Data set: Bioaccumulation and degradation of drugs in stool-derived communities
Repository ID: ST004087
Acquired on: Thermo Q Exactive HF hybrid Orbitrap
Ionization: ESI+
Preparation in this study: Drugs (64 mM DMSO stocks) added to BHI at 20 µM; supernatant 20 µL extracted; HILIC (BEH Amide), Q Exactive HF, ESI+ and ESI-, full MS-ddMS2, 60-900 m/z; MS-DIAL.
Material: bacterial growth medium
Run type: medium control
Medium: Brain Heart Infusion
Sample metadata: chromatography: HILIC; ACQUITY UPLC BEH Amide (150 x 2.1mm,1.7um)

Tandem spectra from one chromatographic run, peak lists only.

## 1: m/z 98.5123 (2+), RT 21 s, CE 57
mass/charge | 56.943 | 72.938 | 87.005 | 90.948 | 113.965 | 55.935 | 108.958 | 96.256 | 57.936 | 54.694
Relative intensity | 1000 | 795 | 427 | 267 | 256 | 226 | 119 | 116 | 113 | 107

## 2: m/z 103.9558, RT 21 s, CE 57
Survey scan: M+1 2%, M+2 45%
mass/charge | 62.930
Relative intensity | 1000

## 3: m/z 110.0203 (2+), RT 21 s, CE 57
mass/charge | 87.004 | 113.964 | 131.975 | 72.938 | 96.010 | 90.948 | 87.506 | 73.005 | 168.338 | 83.988 | 71.267 | 130.562 | 102.183 | 61.219 | 54.612
Relative intensity | 1000 | 331 | 232 | 198 | 158 | 75 | 60 | 58 | 53 | 51 | 51 | 50 | 48 | 46 | 38

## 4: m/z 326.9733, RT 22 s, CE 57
mass/charge | 98.985 | 174.992 | 72.938 | 205.990 | 224.898 | 262.877 | 90.948 | 280.888 | 224.000 | 251.000 | 152.062 | 200.985 | 116.995 | 95.050 | 206.888
Relative intensity | 1000 | 181 | 80 | 79 | 74 | 60 | 52 | 47 | 47 | 44 | 40 | 36 | 27 | 26 | 24

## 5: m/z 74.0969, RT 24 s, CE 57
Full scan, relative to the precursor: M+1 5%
mass/charge | 74.097 | 57.070
Relative intensity | 1000 | 68

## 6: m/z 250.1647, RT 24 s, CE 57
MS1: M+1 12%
mass/charge | 110.065 | 100.081 | 110.076 | 250.165 | 58.071 | 232.154 | 82.070
Relative intensity | 1000 | 214 | 144 | 142 | 85 | 37 | 34

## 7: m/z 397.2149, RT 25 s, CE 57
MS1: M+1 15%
mass/charge | 356.189 | 72.938 | 89.964 | 90.948 | 374.199 | 55.935 | 328.193 | 172.006 | 149.985 | 56.943 | 173.985 | 146.974 | 131.974 | 326.179 | 186.157 | 159.969 | 107.974 | 185.154 | 397.216 | 128.964 | 324.163 | 356.239 | 145.990 | 57.070 | 143.974 | 116.963 | 108.958 | 188.000
Relative intensity | 1000 | 596 | 354 | 290 | 282 | 145 | 128 | 72 | 67 | 66 | 65 | 65 | 63 | 62 | 59 | 56 | 55 | 53 | 49 | 47 | 46 | 44 | 40 | 40 | 39 | 39 | 35 | 35

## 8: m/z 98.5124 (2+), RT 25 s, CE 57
mass/charge | 56.943 | 72.938 | 55.935 | 90.948 | 87.004 | 113.964 | 131.974 | 57.936 | 193.531 | 89.631 | 103.843 | 135.925
Relative intensity | 1000 | 951 | 392 | 284 | 229 | 175 | 130 | 85 | 69 | 66 | 64 | 61

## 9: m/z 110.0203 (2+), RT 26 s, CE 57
mass/charge | 87.004 | 113.964 | 100.080 | 131.974 | 72.938 | 90.948 | 96.009 | 153.711 | 56.553 | 173.278 | 55.728
Relative intensity | 1000 | 248 | 190 | 184 | 143 | 78 | 75 | 58 | 55 | 55 | 53

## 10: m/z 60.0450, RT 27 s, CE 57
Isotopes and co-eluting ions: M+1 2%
mass/charge | 60.045 | 60.081
Relative intensity | 1000 | 25

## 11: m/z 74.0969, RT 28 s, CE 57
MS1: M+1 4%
mass/charge | 74.097 | 57.071 | 56.050 | 52.002
Relative intensity | 1000 | 71 | 8 | 6

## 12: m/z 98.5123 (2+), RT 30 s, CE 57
mass/charge | 56.943 | 72.938 | 90.948 | 55.935 | 87.004 | 57.935 | 113.964 | 131.975 | 140.508 | 82.833 | 83.788 | 80.003
Relative intensity | 1000 | 868 | 328 | 301 | 251 | 218 | 215 | 118 | 114 | 100 | 99 | 91

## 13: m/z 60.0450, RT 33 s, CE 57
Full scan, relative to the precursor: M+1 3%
mass/charge | 60.045 | 60.081
Relative intensity | 1000 | 13

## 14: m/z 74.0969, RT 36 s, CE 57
mass/charge | 74.097 | 57.070 | 56.050
Relative intensity | 1000 | 60 | 7

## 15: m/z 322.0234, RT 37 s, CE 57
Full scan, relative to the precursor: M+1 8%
mass/charge | 271.012 | 280.997 | 253.002 | 299.006 | 72.938 | 113.964 | 90.948 | 197.997 | 55.935 | 131.975 | 266.981 | 180.065 | 181.072 | 289.023 | 124.051 | 268.998 | 56.943 | 284.992 | 135.067 | 156.970 | 133.954 | 99.949 | 281.030 | 322.025 | 213.992 | 195.981 | 117.959 | 163.062
Relative intensity | 1000 | 591 | 389 | 257 | 199 | 130 | 121 | 111 | 79 | 69 | 66 | 64 | 63 | 58 | 54 | 51 | 49 | 45 | 44 | 41 | 40 | 39 | 35 | 29 | 28 | 26 | 25 | 24

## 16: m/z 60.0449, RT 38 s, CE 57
mass/charge | 60.045 | 60.081
Relative intensity | 1000 | 19

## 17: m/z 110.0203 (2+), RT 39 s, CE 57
mass/charge | 87.004 | 113.964 | 82.066 | 131.975 | 72.938 | 67.042 | 96.010 | 65.039 | 112.039 | 62.087 | 92.050 | 190.650 | 51.641
Relative intensity | 1000 | 322 | 303 | 200 | 173 | 154 | 119 | 116 | 115 | 78 | 66 | 61 | 59

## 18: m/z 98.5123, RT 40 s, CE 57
mass/charge | 72.938 | 56.943 | 90.948 | 55.935 | 87.005 | 70.066 | 57.935 | 51.025 | 55.907
Relative intensity | 1000 | 948 | 422 | 350 | 324 | 163 | 146 | 81 | 69

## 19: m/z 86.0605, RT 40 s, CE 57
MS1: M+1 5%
mass/charge | 86.060
Relative intensity | 1000

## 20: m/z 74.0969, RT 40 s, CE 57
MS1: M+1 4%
mass/charge | 74.097 | 57.070 | 56.050
Relative intensity | 1000 | 54 | 8

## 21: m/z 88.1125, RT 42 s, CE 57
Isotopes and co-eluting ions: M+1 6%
mass/charge | 88.113 | 70.066 | 60.081 | 58.958
Relative intensity | 1000 | 147 | 53 | 24

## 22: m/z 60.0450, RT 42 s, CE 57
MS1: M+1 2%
mass/charge | 60.045 | 60.081
Relative intensity | 1000 | 16

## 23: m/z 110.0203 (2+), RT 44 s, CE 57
mass/charge | 87.004 | 113.964 | 131.975 | 96.010 | 72.938 | 82.065 | 90.948 | 70.684 | 65.039 | 94.407 | 172.599
Relative intensity | 1000 | 362 | 239 | 185 | 167 | 121 | 98 | 67 | 65 | 62 | 60

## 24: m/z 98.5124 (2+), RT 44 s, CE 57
mass/charge | 56.943 | 72.938 | 90.948 | 55.935 | 87.004 | 55.019 | 70.066 | 57.935 | 113.964 | 130.521 | 192.326 | 76.726 | 67.336 | 154.876 | 58.738
Relative intensity | 1000 | 941 | 397 | 274 | 261 | 244 | 175 | 127 | 122 | 99 | 94 | 92 | 88 | 87 | 84

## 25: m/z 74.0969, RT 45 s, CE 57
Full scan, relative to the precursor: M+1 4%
mass/charge | 74.097 | 57.070 | 56.050 | 63.889
Relative intensity | 1000 | 63 | 10 | 6

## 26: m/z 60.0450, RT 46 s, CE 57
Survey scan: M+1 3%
mass/charge | 60.045 | 60.081
Relative intensity | 1000 | 20

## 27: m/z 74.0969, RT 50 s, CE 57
mass/charge | 74.097 | 57.070
Relative intensity | 1000 | 77

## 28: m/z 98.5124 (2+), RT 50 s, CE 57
mass/charge | 56.943 | 72.938 | 90.948 | 87.004 | 55.935 | 70.066 | 69.034 | 184.284 | 84.761 | 57.510 | 54.125 | 55.055 | 53.086
Relative intensity | 1000 | 926 | 398 | 353 | 306 | 300 | 160 | 144 | 120 | 117 | 115 | 110 | 109

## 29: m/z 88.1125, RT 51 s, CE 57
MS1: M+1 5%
mass/charge | 88.112 | 70.066 | 60.081 | 68.898
Relative intensity | 1000 | 114 | 78 | 21

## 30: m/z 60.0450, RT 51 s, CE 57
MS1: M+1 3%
mass/charge | 60.045 | 60.081
Relative intensity | 1000 | 29

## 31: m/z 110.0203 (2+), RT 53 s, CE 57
mass/charge | 87.005 | 100.081 | 113.964 | 96.010 | 131.975 | 90.947 | 58.071 | 72.938 | 83.912 | 70.342 | 136.942 | 101.139 | 184.686 | 66.437 | 120.315 | 78.151 | 51.854
Relative intensity | 1000 | 556 | 408 | 195 | 192 | 131 | 130 | 111 | 98 | 95 | 93 | 91 | 90 | 89 | 87 | 85 | 77

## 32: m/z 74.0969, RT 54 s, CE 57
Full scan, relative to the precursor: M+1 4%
mass/charge | 74.097 | 57.070 | 56.050
Relative intensity | 1000 | 62 | 7

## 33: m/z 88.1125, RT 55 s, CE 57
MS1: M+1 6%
mass/charge | 88.113 | 70.066 | 60.081 | 72.938
Relative intensity | 1000 | 96 | 51 | 23

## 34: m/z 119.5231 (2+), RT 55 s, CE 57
mass/charge | 72.938 | 113.964 | 131.974 | 65.039 | 90.948 | 96.507 | 138.541 | 212.839 | 92.050 | 148.992 | 105.769
Relative intensity | 1000 | 977 | 893 | 466 | 318 | 260 | 213 | 202 | 202 | 185 | 175

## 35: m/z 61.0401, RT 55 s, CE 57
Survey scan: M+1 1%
mass/charge | 61.040
Relative intensity | 1000

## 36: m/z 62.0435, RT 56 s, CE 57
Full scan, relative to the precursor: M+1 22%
mass/charge | 62.043 | 62.037
Relative intensity | 1000 | 620

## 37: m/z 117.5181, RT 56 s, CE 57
mass/charge | 72.938 | 61.040 | 89.964 | 90.948 | 95.050
Relative intensity | 1000 | 997 | 917 | 363 | 238

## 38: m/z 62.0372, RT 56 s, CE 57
mass/charge | 62.044 | 62.037
Relative intensity | 1000 | 626

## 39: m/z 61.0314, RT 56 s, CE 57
mass/charge | 61.040
Relative intensity | 1000

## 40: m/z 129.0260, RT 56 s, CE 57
mass/charge | 55.935 | 72.938 | 83.156 | 58.232 | 95.361 | 86.084
Relative intensity | 1000 | 648 | 571 | 563 | 556 | 518

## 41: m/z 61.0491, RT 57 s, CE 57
mass/charge | 61.040
Relative intensity | 1000

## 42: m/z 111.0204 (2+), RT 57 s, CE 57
mass/charge | 88.005 | 97.010 | 115.965 | 116.972 | 133.975 | 70.942 | 106.015 | 57.935 | 88.953 | 118.448 | 64.960 | 70.066 | 130.466 | 126.214 | 75.674 | 73.668
Relative intensity | 1000 | 902 | 480 | 321 | 232 | 156 | 152 | 102 | 81 | 53 | 53 | 49 | 48 | 48 | 46 | 46

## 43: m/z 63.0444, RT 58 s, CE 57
mass/charge | 63.044
Relative intensity | 1000

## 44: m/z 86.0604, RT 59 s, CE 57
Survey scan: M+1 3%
mass/charge | 86.060 | 79.046
Relative intensity | 1000 | 5

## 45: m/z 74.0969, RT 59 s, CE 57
mass/charge | 74.097 | 57.070 | 52.928 | 56.050 | 65.086
Relative intensity | 1000 | 59 | 7 | 7 | 7

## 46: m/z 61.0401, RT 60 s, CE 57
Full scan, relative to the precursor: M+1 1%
mass/charge | 61.040
Relative intensity | 1000

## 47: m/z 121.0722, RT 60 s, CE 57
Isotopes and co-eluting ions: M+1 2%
mass/charge | 61.040 | 59.069 | 65.039 | 83.986 | 57.930 | 93.045 | 117.059
Relative intensity | 1000 | 625 | 488 | 277 | 274 | 267 | 258

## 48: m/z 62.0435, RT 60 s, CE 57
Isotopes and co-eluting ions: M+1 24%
mass/charge | 62.044 | 62.037
Relative intensity | 1000 | 723

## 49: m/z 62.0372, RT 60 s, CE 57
mass/charge | 62.043 | 62.037
Relative intensity | 1000 | 729

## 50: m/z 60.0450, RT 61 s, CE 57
mass/charge | 60.045 | 60.081
Relative intensity | 1000 | 36

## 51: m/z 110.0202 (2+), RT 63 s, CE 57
mass/charge | 87.004 | 128.046 | 113.964 | 96.010 | 55.030 | 90.948 | 71.851 | 121.913 | 60.872 | 167.588 | 55.698
Relative intensity | 1000 | 464 | 389 | 214 | 197 | 178 | 175 | 170 | 164 | 150 | 149
